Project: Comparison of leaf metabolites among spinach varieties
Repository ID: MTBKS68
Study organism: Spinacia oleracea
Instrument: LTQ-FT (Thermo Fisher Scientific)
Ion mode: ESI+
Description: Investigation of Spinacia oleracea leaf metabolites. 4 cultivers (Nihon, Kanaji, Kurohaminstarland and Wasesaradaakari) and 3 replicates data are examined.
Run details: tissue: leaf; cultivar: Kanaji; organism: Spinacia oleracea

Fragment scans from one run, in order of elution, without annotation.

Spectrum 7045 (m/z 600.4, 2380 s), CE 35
582.4  46
564.3  11
508.5  32
507.7  24
428.4  20
427.4  11
420.4  14
392.3  28
391.4  20
300.3  10
299.1  9
287.2  8
248.1  11
247.3  12
222.3  49
221.2  100
204.4  14
203.3  10

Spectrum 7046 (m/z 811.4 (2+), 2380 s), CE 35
1223.6  3
1222.6  7
1221.6  6
1166.6  5
1165.5  18
1164.7  11
1066.5  8
1065.4  4
995.5  4
793.9  7
793.3  4
788.4  20
737.5  28
736.8  100
722.9  17
681.0  15
680.2  54
666.2  19

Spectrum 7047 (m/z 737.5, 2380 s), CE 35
596.4  100
595.3  18

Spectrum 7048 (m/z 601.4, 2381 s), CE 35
583.3  66
565.5  21
509.2  37
508.1  23
429.5  24
421.3  20
393.3  33
392.3  30
391.4  17
301.2  13
300.3  17
282.2  16
248.3  16
247.4  15
223.3  21
222.2  96
221.1  100
204.2  17

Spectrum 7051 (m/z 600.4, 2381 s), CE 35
582.4  47
581.6  10
508.3  36
428.3  31
427.2  11
420.2  8
392.3  36
391.2  18
366.3  9
365.3  9
299.2  10
287.2  8
281.2  7
247.3  9
222.3  38
221.2  100
204.3  7
203.2  11

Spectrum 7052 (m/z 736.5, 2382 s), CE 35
595.4  100

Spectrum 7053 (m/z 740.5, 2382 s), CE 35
599.4  100

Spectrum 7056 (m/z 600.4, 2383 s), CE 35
582.4  48
581.5  17
564.4  9
508.3  29
507.3  14
428.4  21
427.4  15
420.4  11
419.4  8
392.2  27
391.2  16
365.1  12
300.3  12
299.2  12
247.2  11
222.2  46
221.2  100
203.2  10

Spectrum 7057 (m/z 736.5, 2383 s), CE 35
595.4  100

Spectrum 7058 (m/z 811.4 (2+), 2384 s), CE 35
1222.5  8
1221.6  5
1166.6  6
1165.6  15
1164.6  11
1066.5  7
1065.4  4
793.5  8
788.4  22
737.0  100
736.3  20
727.8  3
723.4  5
722.7  11
681.0  11
680.2  48
667.0  3
666.2  11

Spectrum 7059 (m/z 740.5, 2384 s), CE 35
599.5  100

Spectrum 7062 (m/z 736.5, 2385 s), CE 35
595.4  100

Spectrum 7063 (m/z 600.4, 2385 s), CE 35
582.4  44
581.4  29
564.3  10
508.2  25
507.3  19
428.3  14
427.3  13
420.4  11
419.4  14
392.4  27
391.4  32
365.2  9
299.2  12
247.2  13
222.2  36
221.1  100
207.3  9
203.3  15

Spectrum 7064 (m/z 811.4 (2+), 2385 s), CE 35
1223.5  3
1222.5  9
1166.6  6
1165.5  16
1164.5  7
1066.5  6
1065.5  3
793.7  8
788.5  16
737.9  4
736.9  100
728.5  4
727.8  4
722.9  15
681.4  3
680.5  32
679.9  10
666.5  10

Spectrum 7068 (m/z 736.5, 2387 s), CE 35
595.4  100

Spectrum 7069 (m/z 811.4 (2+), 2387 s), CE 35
1223.6  4
1222.5  9
1166.5  6
1165.5  13
1164.6  12
1066.4  7
1065.5  4
995.4  4
794.0  7
793.4  6
788.6  16
736.9  100
727.8  4
723.4  4
722.7  11
680.5  53
679.8  9
666.2  11

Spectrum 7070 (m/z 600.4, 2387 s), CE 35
582.3  56
581.3  17
564.5  11
508.3  34
507.4  14
428.4  21
427.5  18
420.3  17
419.2  11
392.3  28
391.5  24
300.3  9
299.2  16
247.2  11
222.2  45
221.1  100
207.2  9
203.4  16

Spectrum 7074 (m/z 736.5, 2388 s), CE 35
595.4  100

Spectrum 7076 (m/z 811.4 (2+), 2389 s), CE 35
1222.5  9
1166.5  4
1165.6  21
1164.7  8
1066.5  5
1065.5  5
793.6  10
788.4  22
737.5  34
736.8  100
727.7  4
723.6  6
722.8  15
681.0  16
680.2  54
666.9  7
666.1  13
308.3  4

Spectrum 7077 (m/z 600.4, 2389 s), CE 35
582.4  48
581.5  17
544.4  11
508.4  33
507.3  14
506.2  10
428.4  16
427.4  13
419.2  9
392.4  30
391.3  21
366.1  9
300.2  12
299.4  11
247.2  10
222.1  51
221.1  100
203.2  14

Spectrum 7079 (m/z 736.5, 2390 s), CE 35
595.4  100

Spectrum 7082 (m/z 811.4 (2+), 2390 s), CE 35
1222.5  8
1221.5  4
1166.6  4
1165.6  16
1164.5  11
1066.5  7
1065.4  7
794.0  8
793.3  4
788.4  23
737.4  26
736.7  100
727.9  5
722.9  16
680.5  49
679.9  17
666.9  4
666.2  14

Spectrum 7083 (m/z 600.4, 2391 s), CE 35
582.3  54
581.5  11
544.3  7
508.4  30
507.5  17
428.4  21
427.4  12
420.3  12
392.4  30
391.2  29
300.2  10
299.2  11
247.2  10
222.3  39
221.2  100
207.2  8
204.3  8
203.1  11

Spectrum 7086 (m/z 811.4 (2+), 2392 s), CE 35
1222.6  8
1166.6  8
1165.5  23
1164.4  8
1066.5  9
1065.4  4
793.6  14
788.5  19
737.4  47
736.7  100
728.4  5
727.7  4
723.6  6
722.8  14
680.9  21
680.2  54
666.5  16
665.8  5

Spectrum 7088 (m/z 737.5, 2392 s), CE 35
596.4  100
595.6  26

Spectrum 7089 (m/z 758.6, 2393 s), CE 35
715.4  82
714.2  6
659.7  14
637.2  10
617.5  100
608.4  7
597.1  9
596.4  65
578.2  21
575.5  9
522.5  29
504.2  9
494.2  12
476.4  6
428.9  10
324.0  10
281.0  9
279.2  9

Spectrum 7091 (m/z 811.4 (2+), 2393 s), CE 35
1222.5  7
1166.5  5
1165.5  18
1164.6  13
1066.5  7
1065.5  7
793.9  6
793.1  5
788.5  26
737.4  33
736.7  100
728.2  6
723.5  4
722.8  16
681.0  11
680.2  50
666.6  12
665.9  10

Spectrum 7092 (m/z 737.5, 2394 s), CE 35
596.4  100
595.6  17

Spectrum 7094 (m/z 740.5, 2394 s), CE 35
599.4  100

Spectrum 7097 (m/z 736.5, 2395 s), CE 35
595.4  100

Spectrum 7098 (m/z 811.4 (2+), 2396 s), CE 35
1222.6  8
1221.6  3
1166.6  7
1165.4  16
1164.6  10
1066.5  6
1065.4  4
995.5  5
793.7  13
788.4  22
737.5  29
736.7  100
728.0  7
723.0  17
681.0  17
680.2  55
666.5  16
665.8  4

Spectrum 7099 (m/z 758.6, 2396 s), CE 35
740.3  24
715.4  100
680.0  13
673.8  28
617.3  55
600.2  36
596.4  84
595.2  16
586.5  13
584.7  41
572.2  14
504.4  58
476.1  25
441.8  19
428.3  43
358.3  25
290.2  39
281.1  31

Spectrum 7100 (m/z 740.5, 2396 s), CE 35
599.4  100

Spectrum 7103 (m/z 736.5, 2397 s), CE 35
595.3  100

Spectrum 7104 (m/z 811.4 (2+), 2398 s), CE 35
1222.6  8
1221.6  4
1166.5  6
1165.5  21
1164.4  8
1066.5  9
1065.5  5
793.6  12
788.4  21
737.5  31
736.7  100
728.1  7
723.4  6
722.7  13
680.9  13
680.2  60
666.9  5
666.2  16

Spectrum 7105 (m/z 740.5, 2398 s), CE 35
599.5  100
598.9  6

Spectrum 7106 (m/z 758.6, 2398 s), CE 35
740.6  23
731.3  10
715.8  10
715.1  69
617.5  36
616.3  13
596.4  100
592.6  12
585.6  4
578.5  6
573.7  5
522.5  11
504.5  18
494.4  14
476.3  34
351.1  5
324.1  9
271.2  7

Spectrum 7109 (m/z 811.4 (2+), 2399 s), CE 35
1222.4  8
1221.4  4
1166.5  6
1165.6  15
1164.7  8
1066.5  6
1065.6  6
793.6  12
788.5  19
737.1  100
736.3  16
728.0  5
723.4  5
722.8  14
681.0  15
680.3  50
667.0  5
666.2  13

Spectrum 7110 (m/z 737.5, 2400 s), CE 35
596.5  100
595.5  31

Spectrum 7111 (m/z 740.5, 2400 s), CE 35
599.3  100

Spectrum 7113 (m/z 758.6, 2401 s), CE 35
715.8  10
715.1  43
708.4  25
702.2  19
684.3  17
617.3  25
608.5  11
596.2  100
586.7  20
575.2  12
542.0  12
531.4  10
504.4  33
496.6  12
494.5  12
476.3  23
404.3  17
309.0  11

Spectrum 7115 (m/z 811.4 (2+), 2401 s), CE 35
1222.5  7
1166.5  4
1165.5  16
1164.6  10
1066.4  6
793.5  5
788.5  21
736.9  100
728.1  4
723.4  4
722.7  11
680.4  40
679.8  11
666.8  4
666.2  10

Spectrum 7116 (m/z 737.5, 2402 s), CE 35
596.4  100
595.5  18

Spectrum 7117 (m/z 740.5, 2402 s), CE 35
599.4  100

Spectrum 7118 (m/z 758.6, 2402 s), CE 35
740.4  19
715.4  82
712.2  30
699.6  9
635.4  22
617.4  40
596.3  100
522.4  13
504.4  57
498.9  17
480.4  15
476.6  11
436.6  20
369.1  16
353.1  9
339.6  9
286.3  11
261.3  8

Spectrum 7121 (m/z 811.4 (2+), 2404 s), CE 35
1222.6  7
1166.5  6
1165.5  23
1164.5  9
1066.5  11
1065.4  4
995.5  5
794.4  5
793.6  9
788.5  26
737.5  32
736.8  100
728.1  6
723.0  18
681.0  13
680.2  63
667.0  5
666.2  18

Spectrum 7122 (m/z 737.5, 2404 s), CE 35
596.4  100
595.5  28

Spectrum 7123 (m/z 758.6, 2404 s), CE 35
740.1  19
715.3  52
660.7  5
641.1  5
617.3  20
598.5  8
596.2  100
577.2  9
575.4  27
524.1  6
504.1  13
498.2  6
496.6  6
494.3  23
493.2  7
476.4  11
301.6  5
244.2  5

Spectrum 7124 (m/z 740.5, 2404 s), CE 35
599.4  100

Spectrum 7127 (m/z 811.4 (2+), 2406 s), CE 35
1222.5  8
1166.6  5
1165.5  18
1164.4  7
1066.4  7
1065.4  4
793.7  8
789.1  7
788.3  14
738.1  5
737.4  15
736.8  100
728.4  5
722.9  12
680.9  17
680.2  47
666.9  4
666.2  12

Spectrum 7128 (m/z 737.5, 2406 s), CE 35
596.4  100
595.5  18

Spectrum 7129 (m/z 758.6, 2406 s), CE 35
740.5  48
715.2  100
662.1  13
635.5  9
632.1  11
624.2  11
617.5  40
596.0  78
589.4  9
522.6  15
512.6  12
504.1  75
494.2  25
476.5  21
455.1  26
454.2  13
437.4  5
400.4  18

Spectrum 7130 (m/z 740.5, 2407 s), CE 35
599.4  100

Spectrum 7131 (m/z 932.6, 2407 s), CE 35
915.3  43
842.3  51
798.6  98
795.2  24
734.5  59
655.4  100
649.1  66
603.6  8
569.1  39

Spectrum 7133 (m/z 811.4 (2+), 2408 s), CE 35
1222.6  7
1221.5  5
1165.5  15
1164.6  10
1066.5  6
1065.7  5
995.4  4
794.1  6
793.4  7
788.5  22
737.5  23
736.8  100
728.1  7
723.6  4
722.8  13
680.3  65
666.9  4
666.2  14

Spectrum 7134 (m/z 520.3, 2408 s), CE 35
502.3  60
184.1  100

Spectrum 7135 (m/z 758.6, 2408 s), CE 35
740.2  47
722.3  30
715.4  28
714.7  83
647.4  17
617.5  100
611.2  10
599.6  9
596.6  30
596.0  63
571.4  30
522.4  40
504.3  26
502.3  25
494.4  37
485.3  10
482.1  15
332.9  14

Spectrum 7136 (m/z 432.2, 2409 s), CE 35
415.1  100
414.4  17

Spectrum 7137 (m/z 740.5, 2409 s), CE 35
599.4  100

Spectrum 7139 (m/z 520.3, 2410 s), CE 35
502.3  60
184.2  100

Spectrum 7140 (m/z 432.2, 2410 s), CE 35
415.0  100

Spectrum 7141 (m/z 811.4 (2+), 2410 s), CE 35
1222.6  10
1166.6  7
1165.5  29
1164.6  11
1066.5  7
1065.5  6
995.5  6
802.3  6
793.6  18
789.1  7
788.3  23
737.4  41
736.7  100
728.1  6
722.9  17
681.0  20
680.2  76
666.3  27

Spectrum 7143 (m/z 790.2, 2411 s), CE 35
772.1  14
553.3  9
535.0  3
530.1  4
526.6  4
523.2  3
512.2  3
509.0  8
478.1  8
375.9  100
307.9  16
280.1  3
244.2  6

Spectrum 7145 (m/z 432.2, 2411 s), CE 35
415.0  100

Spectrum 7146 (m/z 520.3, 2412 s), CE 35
502.3  58
184.2  100

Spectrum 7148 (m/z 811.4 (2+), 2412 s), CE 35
1222.6  8
1166.6  5
1165.5  19
1164.5  7
1066.4  5
994.5  3
793.5  12
789.0  8
788.3  16
737.0  100
736.3  16
728.1  4
722.8  12
680.9  11
680.2  49
666.4  11
665.8  4

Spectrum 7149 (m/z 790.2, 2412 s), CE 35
744.2  4
731.7  3
678.1  4
620.3  5
596.5  4
592.5  5
567.4  3
376.0  100
308.0  35
265.9  4
244.0  3

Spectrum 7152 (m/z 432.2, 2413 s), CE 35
415.0  100

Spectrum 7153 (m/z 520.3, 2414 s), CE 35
502.3  52
184.2  100

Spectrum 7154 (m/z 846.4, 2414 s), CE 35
823.3  41
810.6  38
806.4  42
798.1  18
781.9  39
772.0  92
765.1  45
736.3  17
728.3  39
725.9  27
715.3  100
705.5  22
688.0  24
686.1  21
652.5  21
586.8  43
539.5  38
252.0  36

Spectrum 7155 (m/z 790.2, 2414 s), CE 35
731.6  3
687.7  4
649.3  6
645.7  4
583.4  9
511.6  3
430.5  4
375.8  100
314.9  7
308.0  40
266.0  6
245.1  5

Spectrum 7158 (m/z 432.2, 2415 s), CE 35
415.1  100
414.4  12

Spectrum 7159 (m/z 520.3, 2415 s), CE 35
502.3  55
184.2  100

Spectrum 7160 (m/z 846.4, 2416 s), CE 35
828.3  77
824.3  100
810.6  20
808.5  13
771.9  100
764.9  43
759.0  53
736.2  12
706.8  32
684.5  19
661.6  17
638.6  12
613.4  32
553.7  39
522.3  20
521.1  35
295.3  21
276.9  12
